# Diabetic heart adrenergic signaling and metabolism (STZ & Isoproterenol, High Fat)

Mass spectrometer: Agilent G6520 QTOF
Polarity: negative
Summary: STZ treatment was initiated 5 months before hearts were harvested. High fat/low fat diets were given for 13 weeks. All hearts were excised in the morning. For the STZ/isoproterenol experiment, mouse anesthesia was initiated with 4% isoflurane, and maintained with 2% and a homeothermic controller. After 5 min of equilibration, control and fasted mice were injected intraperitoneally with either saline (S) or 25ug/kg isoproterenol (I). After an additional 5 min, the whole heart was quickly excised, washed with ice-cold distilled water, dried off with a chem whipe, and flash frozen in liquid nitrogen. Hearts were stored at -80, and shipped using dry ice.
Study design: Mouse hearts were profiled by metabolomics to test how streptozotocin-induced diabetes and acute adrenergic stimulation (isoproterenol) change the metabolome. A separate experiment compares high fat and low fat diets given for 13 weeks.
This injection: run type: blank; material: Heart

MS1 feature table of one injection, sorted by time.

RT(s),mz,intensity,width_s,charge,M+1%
808,96.014,4.9e3,13,-,-
808,342.868,4.1e3,17,-,-
808,164.996,4.1e3,11,-,-
808,286.966,3.0e3,13,-,-
808,284.906,2.3e3,13,-,-
808,358.838,1.9e3,10,-,-
808,270.993,1.9e3,14,-,-
808,448.898,1.5e3,10,-,-
808,348.881,1.5e3,12,-,-
808,410.946,1.4e3,9,-,-
809,169.016,3.1e3,14,-,-
809,416.950,2.3e3,10,-,-
809,182.022,2.1e3,18,-,-
809,228.984,2.0e3,17,-,-
809,282.911,1.9e3,14,-,-
810,398.783,2.1e3,10,-,-
811,336.796,2.4e3,63,-,-
811,320.827,1.7e3,19,-,-
813,480.730,1.7e3,11,-,-
817,169.977,2.9e3,11,-,-
818,154.004,3.9e3,12,-,-
818,318.832,2.1e3,4,-,-
818,196.897,1.6e3,7,-,-
822,503.256,1.6e3,11,-,-
823,257.922,3.0e3,15,-,-
824,321.900,2.6e3,15,-,-
824,368.995,2.1e3,9,-,-
824,243.946,2.0e3,13,-,-
824,347.912,1.8e3,12,-,-
824,487.265,1.5e3,21,-,-
824,250.020,1.4e3,13,-,-
825,390.977,4.3e3,10,1,16
825,375.004,4.3e3,9,1,15
825,315.068,3.6e3,9,1,19
825,265.991,3.2e3,12,-,-
825,225.976,3.0e3,11,-,-
825,345.918,2.9e3,13,-,-
825,361.891,2.4e3,14,-,-
825,281.957,2.3e3,12,-,-
825,443.836,1.7e3,14,-,-
825,337.048,1.4e3,8,-,-
826,241.950,5.1e3,12,-,-
826,223.984,4.9e3,13,-,-
826,353.021,3.7e3,8,1,13
826,331.042,3.1e3,10,-,-
826,239.957,3.0e3,13,-,-
826,208.010,2.9e3,12,-,-
826,363.886,2.8e3,14,-,-
826,427.863,2.7e3,16,-,-
826,203.994,2.7e3,11,-,-
826,406.950,2.2e3,9,-,-
826,411.889,2.2e3,14,-,-
826,273.982,1.9e3,15,-,-
826,184.994,1.8e3,12,-,-
826,485.820,1.7e3,12,-,-
826,297.915,1.6e3,14,-,-
827,379.859,2.0e3,14,-,-
827,395.910,1.4e3,11,-,-
827,329.944,1.4e3,15,-,-
828,273.979,2.0e3,12,-,-
828,503.259,1.5e3,16,-,-
830,260.011,2.2e3,12,-,-
831,318.836,1.8e3,13,-,-
832,441.115,2.2e3,147,1,43
833,464.747,3.0e3,49,-,-
833,480.722,1.8e3,58,-,-
833,245.102,1.6e3,10,-,-
833,320.825,1.5e3,25,-,-
834,238.854,2.0e3,9,-,-
835,344.810,1.6e3,75,-,-
836,456.737,1.5e3,61,-,-
836,458.731,1.5e3,24,-,-
836,196.901,1.4e3,15,-,-
837,432.793,1.5e3,67,-,-
838,318.832,2.5e3,41,-,-
839,474.705,1.5e3,37,-,-
840,398.775,2.7e3,53,-,-
841,400.770,2.8e3,82,-,-
841,418.744,1.4e3,62,-,-
842,154.910,5.4e3,74,-,-
843,416.745,2.4e3,45,-,-
844,382.803,2.9e3,80,-,-
845,238.851,2.4e3,60,-,-
845,60.989,1.7e3,108,-,-
845,846.557,1.5e3,47,-,-
846,522.707,1.5e3,45,-,-
848,82.970,1.4e3,28,-,-
852,591.440,5.1e3,59,-,-
852,156.904,1.7e3,118,-,-
854,540.413,1.8e3,62,-,-
855,592.444,2.3e3,53,-,-
855,302.868,1.5e3,36,-,-
858,196.895,1.6e3,7,-,-
858,253.037,1.6e3,9,-,-
860,539.409,4.5e3,68,-,-
863,154.912,4.6e3,11,-,-
864,573.430,4.5e3,61,-,-
864,156.907,1.4e3,22,-,-
864,416.744,1.7e3,32,-,-
866,247.078,1.4e3,15,-,-
867,334.797,2.0e3,7,-,-
867,140.931,1.9e3,118,-,-
869,156.904,1.6e3,45,-,-
870,574.433,1.8e3,62,-,-
873,279.602,2.4e3,13,-,-
873,196.899,1.5e3,20,-,-
874,269.051,2.2e3,39,-,-
877,274.092,4.0e3,10,1,27
877,489.335,1.7e3,23,1,40
880,318.829,1.7e3,61,-,-
881,446.315,2.1e3,11,-,-
882,596.473,2.5e3,84,-,-
882,397.045,1.9e3,17,1,26
883,238.851,1.6e3,25,-,-
885,595.470,5.6e3,145,-,-
887,398.777,1.4e3,27,-,-
889,238.856,1.4e3,9,-,-
890,509.364,1.6e3,47,-,-
891,489.324,1.9e3,7,-,-
892,207.058,1.7e3,211,-,-
894,493.369,2.8e3,59,-,-
894,575.444,2.3e3,147,-,-
894,473.341,1.9e3,45,-,-
894,300.002,1.6e3,29,-,-
896,280.609,2.5e3,15,2,39
897,481.336,1.5e3,36,1,48
902,439.324,1.9e3,54,1,38
906,489.258,1.4e3,5,-,-
907,485.356,1.4e3,15,-,-
908,463.321,3.4e3,82,-,-
908,483.347,1.9e3,61,-,-
911,495.382,1.4e3,84,-,-
912,461.290,1.6e3,31,-,-
913,465.339,4.9e3,71,-,-
913,535.378,2.1e3,78,-,-
913,400.770,1.4e3,26,-,-
914,239.069,2.4e3,12,-,-
916,487.268,1.8e3,57,-,-
916,489.332,1.7e3,17,-,-
918,511.377,2.0e3,43,1,33
919,466.342,1.8e3,39,-,-
928,517.368,4.1e3,40,1,38
928,437.309,1.9e3,40,-,-
935,489.259,1.6e3,30,-,-
936,983.965,1.7e3,267,-,-
942,255.220,1.7e3,63,-,-
945,433.286,2.4e3,22,-,-
948,419.294,1.5e3,6,-,-
950,510.232,3.2e3,11,1,38
951,453.306,2.6e3,13,-,-
952,285.986,2.0e3,30,-,-
953,391.269,4.7e3,16,1,25
954,392.269,1.4e3,16,-,-
955,489.335,3.3e3,22,1,41
955,419.298,2.0e3,10,-,-
955,393.282,1.5e3,17,-,-
956,255.038,3.3e3,31,-,-
956,449.113,1.7e3,10,1,31
956,233.062,1.4e3,27,-,-
957,519.383,2.9e3,67,1,38
957,684.539,1.6e3,10,1,43
958,447.328,5.3e3,66,-,-
958,225.554,2.1e3,10,-,-
959,351.148,3.6e3,11,1,26
959,215.055,2.2e3,35,-,-
960,246.064,5.8e3,10,2,32
960,421.314,2.4e3,25,1,36
960,495.386,1.5e3,36,-,-
961,448.331,2.1e3,33,-,-
961,491.352,2.1e3,102,-,-
962,489.255,1.5e3,4,-,-
962,231.930,1.4e3,16,-,-
964,449.341,3.0e3,48,-,-
965,154.934,3.5e3,11,1,13
966,232.914,1.6e3,20,-,-
967,140.003,2.3e3,12,-,-
967,1081.990,1.7e3,14,2,109
967,423.328,1.6e3,24,-,-
968,154.932,3.0e3,12,1,15
968,521.399,1.7e3,44,1,45
969,255.619,4.0e3,19,2,37
971,512.249,2.7e3,16,-,-
971,433.289,2.4e3,29,-,-
985,425.346,2.6e3,35,1,31
985,255.220,1.5e3,78,-,-
987,175.034,4.6e3,417,-,-
987,507.208,1.6e3,16,-,-
992,278.835,1.4e3,39,-,-
995,365.253,2.6e3,21,-,-
999,943.965,1.6e3,18,2,88
1006,449.343,1.5e3,33,-,-
1009,937.974,1.9e3,337,-,-
1031,461.258,1.5e3,29,-,-
1037,489.258,1.7e3,81,1,43
1038,433.279,2.7e3,90,1,28
1039,255.220,1.4e3,57,-,-
1041,709.917,1.9e3,401,-,-
1044,172.948,5.7e3,146,-,-
1045,263.616,2.0e3,31,-,-
1048,244.894,1.4e3,30,-,-
